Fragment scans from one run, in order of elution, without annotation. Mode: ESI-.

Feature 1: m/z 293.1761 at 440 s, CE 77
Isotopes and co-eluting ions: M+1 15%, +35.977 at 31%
```
> 71.014   53
> 136.090   26
> 192.117   49
> 193.159   40
> 220.147   539
> 221.155   999
> 236.105   561
```

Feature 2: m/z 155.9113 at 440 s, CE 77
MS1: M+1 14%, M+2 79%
```
> 45.994   31
> 61.988   999
> 155.911   330
```

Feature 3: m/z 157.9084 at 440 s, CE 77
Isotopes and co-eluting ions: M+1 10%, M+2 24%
```
> 45.994   37
> 61.988   999
> 157.908   323
```

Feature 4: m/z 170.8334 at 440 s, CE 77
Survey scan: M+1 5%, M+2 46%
```
> 65.941   6
> 127.076   32
> 170.834   999
```

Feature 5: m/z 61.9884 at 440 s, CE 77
```
> 45.994   82
> 61.988   999
```

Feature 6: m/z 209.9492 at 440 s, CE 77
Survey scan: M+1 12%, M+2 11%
```
> 61.988   999
> 209.949   162
```

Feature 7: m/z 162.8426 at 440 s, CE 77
```
> 65.194   11
> 93.119   9
> 162.841   999
```

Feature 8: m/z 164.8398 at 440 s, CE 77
```
> 103.116   13
> 131.946   10
> 154.138   13
> 164.839   999
```

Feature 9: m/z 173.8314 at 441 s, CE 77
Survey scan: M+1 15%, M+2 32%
```
> 73.240   87
> 81.214   88
> 95.965   88
> 121.557   103
> 173.832   999
```

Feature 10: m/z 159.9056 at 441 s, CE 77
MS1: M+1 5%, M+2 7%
```
> 45.994   26
> 61.988   999
> 63.993   23
> 159.906   332
```

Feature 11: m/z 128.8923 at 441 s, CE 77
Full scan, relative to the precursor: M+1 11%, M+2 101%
```
> 47.935   5
> 107.894   5
> 128.892   999
```

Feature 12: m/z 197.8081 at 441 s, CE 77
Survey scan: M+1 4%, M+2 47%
```
> 49.933   24
> 61.989   42
> 68.053   26
> 160.843   364
> 162.839   999
> 197.808   513
```

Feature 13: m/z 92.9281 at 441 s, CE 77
```
> 57.037   57
> 57.310   55
> 67.526   52
> 71.114   55
> 92.928   999
```

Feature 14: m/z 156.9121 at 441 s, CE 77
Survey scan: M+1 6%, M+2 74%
```
> 45.994   36
> 59.014   197
> 61.988   999
> 62.986   27
> 156.912   368
```

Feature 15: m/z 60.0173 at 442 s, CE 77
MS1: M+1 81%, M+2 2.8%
```
> 60.017   999
```

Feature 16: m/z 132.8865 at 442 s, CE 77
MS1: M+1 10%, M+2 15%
```
> 97.931   9
> 132.887   999
```

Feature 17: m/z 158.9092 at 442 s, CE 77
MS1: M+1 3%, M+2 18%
```
> 45.994   39
> 61.988   999
> 71.880   35
> 109.951   37
> 116.929   92
> 158.909   372
```

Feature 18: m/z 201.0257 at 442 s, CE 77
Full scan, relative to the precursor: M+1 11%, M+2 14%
```
> 59.014   999
> 157.036   47
> 201.026   54
```

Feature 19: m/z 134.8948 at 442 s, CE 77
```
> 99.926   122
> 134.895   999
```

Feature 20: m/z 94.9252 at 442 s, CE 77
```
> 59.910   72
> 76.970   129
> 94.925   999
```

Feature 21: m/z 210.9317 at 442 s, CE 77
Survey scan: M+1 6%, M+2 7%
```
> 61.988   999
> 113.208   47
> 151.359   55
> 166.533   50
```

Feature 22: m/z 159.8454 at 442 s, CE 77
```
> 45.994   28
> 61.988   999
> 159.845   129
```

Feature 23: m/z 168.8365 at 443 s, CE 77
```
> 126.904   24
> 168.836   999
```

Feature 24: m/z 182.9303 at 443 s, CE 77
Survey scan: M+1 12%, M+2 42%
```
> 45.994   34
> 61.988   999
> 182.930   184
```

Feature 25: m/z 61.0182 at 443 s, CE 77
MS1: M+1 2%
```
> 61.018   999
```

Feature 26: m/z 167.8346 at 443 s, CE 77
```
> 89.107   69
> 132.868   268
> 134.935   50
> 167.834   999
```

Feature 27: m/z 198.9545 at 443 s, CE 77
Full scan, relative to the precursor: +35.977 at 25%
```
> 163.840   109
> 180.944   291
> 194.052   75
> 198.954   999
```

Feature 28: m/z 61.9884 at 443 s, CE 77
```
> 45.994   68
> 61.988   999
```

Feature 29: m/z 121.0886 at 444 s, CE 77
```
> 46.320   22
> 57.357   20
> 59.064   22
> 65.184   23
> 121.089   999
```

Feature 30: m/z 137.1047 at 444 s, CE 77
```
> 42.994   39
> 99.926   158
> 118.053   43
> 137.105   999
```

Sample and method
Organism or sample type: Escherichia coli
Acquired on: Thermo Orbitrap Exploris 240
Material: bacterial cell pellet
Dose: 4x MIC
Strain: clinical isolate
Time: 0 h
Project: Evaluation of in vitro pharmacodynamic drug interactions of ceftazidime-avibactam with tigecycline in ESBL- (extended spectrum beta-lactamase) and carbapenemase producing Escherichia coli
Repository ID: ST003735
